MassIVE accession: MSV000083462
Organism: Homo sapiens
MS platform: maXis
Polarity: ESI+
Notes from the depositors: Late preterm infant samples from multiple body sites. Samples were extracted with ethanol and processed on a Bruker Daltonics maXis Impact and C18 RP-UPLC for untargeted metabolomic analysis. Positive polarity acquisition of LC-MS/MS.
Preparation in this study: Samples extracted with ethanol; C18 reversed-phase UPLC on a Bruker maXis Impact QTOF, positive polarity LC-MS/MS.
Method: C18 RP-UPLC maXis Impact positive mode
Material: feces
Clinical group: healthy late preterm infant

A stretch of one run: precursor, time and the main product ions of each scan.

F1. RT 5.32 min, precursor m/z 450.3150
133.1003	8
135.1157	10
147.1148	12
149.1303	12
158.0793	19
159.1150	9
161.1309	16
175.1454	16
177.1249	10
189.1614	9
201.1608	29
215.1766	21
252.1548	7
321.2533	28
339.2644	57
340.2672	13
414.2951	100
415.2982	29

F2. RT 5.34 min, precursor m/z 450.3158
121.0997	10
133.0998	11
135.1155	10
147.1147	11
149.1303	12
158.0794	21
161.1308	16
175.1453	17
177.1250	14
189.1612	9
201.1609	29
215.1761	25
321.2531	32
322.2570	9
339.2642	59
340.2679	17
414.2954	100
415.2993	28

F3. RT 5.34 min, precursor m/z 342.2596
81.0702	2
85.0283	100
86.0316	4
95.0851	3
97.0635	2
105.0322	9
107.0844	3
121.0997	5
144.1001	15
157.0472	3
163.0733	8
163.1462	12
181.1556	6
283.1870	13
342.2598	37

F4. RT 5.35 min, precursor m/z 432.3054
105.0689	100
121.0633	52
121.1011	27
133.1001	30
145.0986	33
147.1138	30
158.0779	26
159.1149	35
161.1301	34
175.1452	33
201.1612	58
215.1757	41
254.2002	27
321.2545	52
339.2642	67
413.2995	45
414.2971	84
415.3004	31

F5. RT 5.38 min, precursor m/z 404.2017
81.0703	4
83.0484	5
93.0698	18
95.0843	5
103.0381	4
105.0313	5
105.0475	6
105.0693	97
106.0722	11
111.0438	9
119.0515	6
121.0632	100
122.0675	6
129.0530	11
131.0830	5
147.0640	11
212.1150	6
267.1233	5

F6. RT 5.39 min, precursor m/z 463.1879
95.0853	1
123.0800	2
125.0948	3
133.0969	2
147.1164	2
149.0581	2
227.1268	2
233.0756	4
243.0819	8
261.1052	2
271.1107	2
347.1060	19
348.1099	5
389.2157	2
460.3241	2
461.2453	3
461.2827	4
463.1884	100

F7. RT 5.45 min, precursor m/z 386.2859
81.0704	13
83.0855	6
85.0292	8
95.0849	48
96.0877	4
97.1004	6
105.0691	6
109.1004	44
110.1040	4
123.1154	13
144.1008	14
145.0480	3
165.1618	26
166.1663	3
183.1721	33
184.1758	4
327.2119	4
386.2860	100

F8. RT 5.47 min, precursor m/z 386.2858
67.0559	5
81.0700	13
83.0859	10
85.0288	8
95.0851	61
96.0884	3
97.1007	6
105.0691	5
109.1001	55
110.1033	3
123.1152	16
144.1003	17
145.0473	4
165.1619	27
166.1661	3
183.1722	37
327.2130	5
386.2856	100

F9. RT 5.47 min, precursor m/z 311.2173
81.0718	7
91.0546	8
93.0692	9
95.0848	11
105.0327	41
105.0702	8
107.0854	7
109.0651	9
119.0466	13
119.0844	7
121.0990	7
131.0833	11
133.1016	11
139.1110	7
147.1151	8
149.0573	100
149.0948	10
275.1966	7

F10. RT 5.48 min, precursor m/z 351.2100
81.0690	7
93.0695	9
107.0880	7
109.1023	5
137.1274	5
145.1000	6
149.0581	8
149.0960	6
149.1300	6
335.1790	11
349.1929	27
351.2099	100

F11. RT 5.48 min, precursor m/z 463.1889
107.0842	5
141.0156	16
147.1139	7
149.0573	7
191.1049	21
205.1192	13
217.1195	7
243.0824	30
245.1502	6
261.1117	4
280.2599	6
287.1974	9
341.1538	19
460.2781	6
460.3293	12
461.2431	11
461.2826	10
463.1890	100

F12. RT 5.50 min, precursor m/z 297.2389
79.0549	36
81.0704	63
83.0854	51
93.0691	77
95.0849	100
97.0645	25
105.0705	24
107.0850	70
109.1007	51
111.0792	31
121.1002	79
131.0830	24
133.0991	23
135.1153	70
147.1131	25
149.1306	59
163.1069	24
279.2276	25

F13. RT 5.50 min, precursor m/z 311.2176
91.0549	7
93.0695	5
95.0857	4
105.0327	42
105.0689	8
107.0846	10
109.1010	6
119.0477	15
121.1003	6
131.0847	8
133.1011	10
135.0786	6
137.0945	6
147.0453	4
147.1138	4
149.0577	100
149.0927	5
163.1079	4

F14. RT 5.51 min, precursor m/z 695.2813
169.0991	5
253.1549	20
254.1585	4
351.2130	9
379.2023	4
381.1851	4
385.1881	5
395.1804	5
455.2005	7
515.2211	9
516.2199	4
575.2418	18
576.2421	4
635.2596	39
636.2626	13
693.3759	4
693.4261	5
695.2806	100

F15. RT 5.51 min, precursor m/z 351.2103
95.0860	6
107.0837	6
119.0852	3
133.1018	3
135.0815	3
143.0823	3
145.0979	3
149.0570	4
161.0921	4
161.1312	3
233.0674	4
259.0836	4
290.2102	3
291.1888	5
308.2164	5
335.1822	7
349.1962	13
351.2094	100

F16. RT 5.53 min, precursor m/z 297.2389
67.0557	30
79.0551	33
81.0704	65
83.0849	54
91.0530	30
93.0701	70
95.0855	80
107.0847	59
109.1001	59
111.0800	32
119.0841	28
121.1003	100
135.1148	72
145.0986	25
147.1161	25
149.1299	55
163.1088	26
261.2177	37

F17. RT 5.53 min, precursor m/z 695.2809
169.0969	4
253.1548	22
335.1587	4
351.2111	9
365.1330	5
379.1999	4
385.1879	6
395.1755	5
409.1583	4
455.2030	6
515.2211	9
575.2407	17
576.2472	7
635.2621	49
636.2649	16
693.3798	4
693.4230	6
695.2827	100

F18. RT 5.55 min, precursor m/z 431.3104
107.0851	13
109.1007	13
121.0992	14
133.1008	12
145.0998	22
159.1134	27
161.1281	13
173.1308	11
213.1625	19
227.1740	14
241.1946	13
253.1933	11
255.2067	13
367.2949	18
411.2735	13
413.3004	100
414.3017	29
429.2770	33

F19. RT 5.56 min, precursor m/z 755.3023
195.1137	4
253.1559	10
254.1572	3
297.1182	3
313.1781	8
395.1777	4
410.1615	3
455.1980	3
475.1664	8
515.2184	5
575.2352	10
576.2477	3
635.2629	20
636.2638	8
695.2816	44
696.2853	19
697.2900	3
755.3031	100

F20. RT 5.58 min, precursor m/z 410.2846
81.0709	13
85.0287	42
91.0554	10
93.0702	9
95.0835	14
105.0706	9
107.0848	10
109.1007	27
119.0829	15
121.0999	10
133.0997	14
135.1174	8
144.1014	22
145.0997	9
147.1151	10
189.1617	45
207.1722	10
410.2855	100

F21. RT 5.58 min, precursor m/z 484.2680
85.0292	26
93.0701	6
95.0859	4
105.0690	8
107.0841	6
119.0868	11
123.0807	4
130.0832	5
133.1016	10
144.0998	16
147.1157	4
162.1097	4
189.1616	16
203.1733	4
274.1055	10
394.2879	10
395.2942	4
484.2692	100

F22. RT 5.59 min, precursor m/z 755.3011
195.1116	5
235.1471	3
253.1561	9
299.1376	3
313.1763	7
395.1825	3
455.1993	4
475.1650	4
515.2203	5
575.2405	15
576.2440	5
635.2615	20
636.2651	8
695.2826	38
696.2895	20
697.2855	3
753.4308	4
755.3012	100

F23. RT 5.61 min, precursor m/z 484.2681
85.0284	31
95.0840	9
105.0694	11
109.1015	9
119.0848	15
130.0860	10
144.1011	17
147.1164	13
149.1310	8
162.1121	8
189.1604	27
274.1093	10
394.2901	15
395.2931	8
481.2433	8
481.2930	8
482.3016	8
484.2689	100

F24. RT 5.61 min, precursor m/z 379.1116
105.0329	8
119.0838	6
125.0947	5
133.0986	5
135.1142	4
145.1000	6
147.1138	6
149.0585	15
149.0975	5
155.1033	5
159.1148	5
212.1124	4
215.1229	7
229.1568	4
377.2233	10
379.1118	100

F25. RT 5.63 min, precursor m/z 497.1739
89.0579	2
107.0826	2
125.0964	1
133.0853	4
153.0883	2
165.0894	2
177.1078	1
233.0745	10
234.0799	2
261.1068	13
262.1092	1
277.0641	2
283.1682	2
381.0900	10
463.3655	2
495.2852	2
495.3186	2
497.1725	100

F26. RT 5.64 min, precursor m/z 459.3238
81.0713	2
85.0283	2
93.0709	1
95.0862	2
105.0349	2
109.0996	2
119.0849	2
145.0996	2
159.1119	1
163.1118	2
187.1067	2
211.1486	3
215.0238	2
247.0833	2
385.1874	1
457.2567	3
457.3103	10
459.3250	100

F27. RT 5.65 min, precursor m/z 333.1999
81.0708	5
83.0854	2
95.0849	2
97.0655	2
97.1009	3
105.0323	32
107.0846	3
109.1011	2
121.0987	5
125.0950	4
133.0986	2
135.0825	2
149.0579	100
150.0610	13
155.1404	2
215.0186	3
265.1289	2
333.2030	8

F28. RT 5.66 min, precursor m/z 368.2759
81.0703	6
85.0285	100
86.0324	5
91.0536	2
95.0855	8
105.0697	2
109.1003	6
119.0844	3
123.1153	5
133.0997	6
144.1007	21
147.1149	5
157.0477	3
163.1464	4
189.1628	10
207.1719	3
309.2033	3
368.2758	57

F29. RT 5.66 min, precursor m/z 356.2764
85.0289	100
97.1004	9
105.0321	32
105.0709	11
121.0254	15
135.1165	10
144.0997	18
145.0988	7
147.0411	17
149.0579	25
163.0733	23
177.1606	11
179.0668	12
191.0652	16
195.1749	8
215.0218	6
297.2035	20
356.2768	69

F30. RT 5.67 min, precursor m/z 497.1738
109.1015	1
133.0838	1
149.0596	1
153.0912	1
157.0813	2
177.1111	1
233.0339	1
233.0762	19
234.0777	2
261.1063	7
283.1721	1
305.0960	2
375.1409	1
381.0915	17
382.0941	4
383.0937	1
495.2902	1
497.1729	100
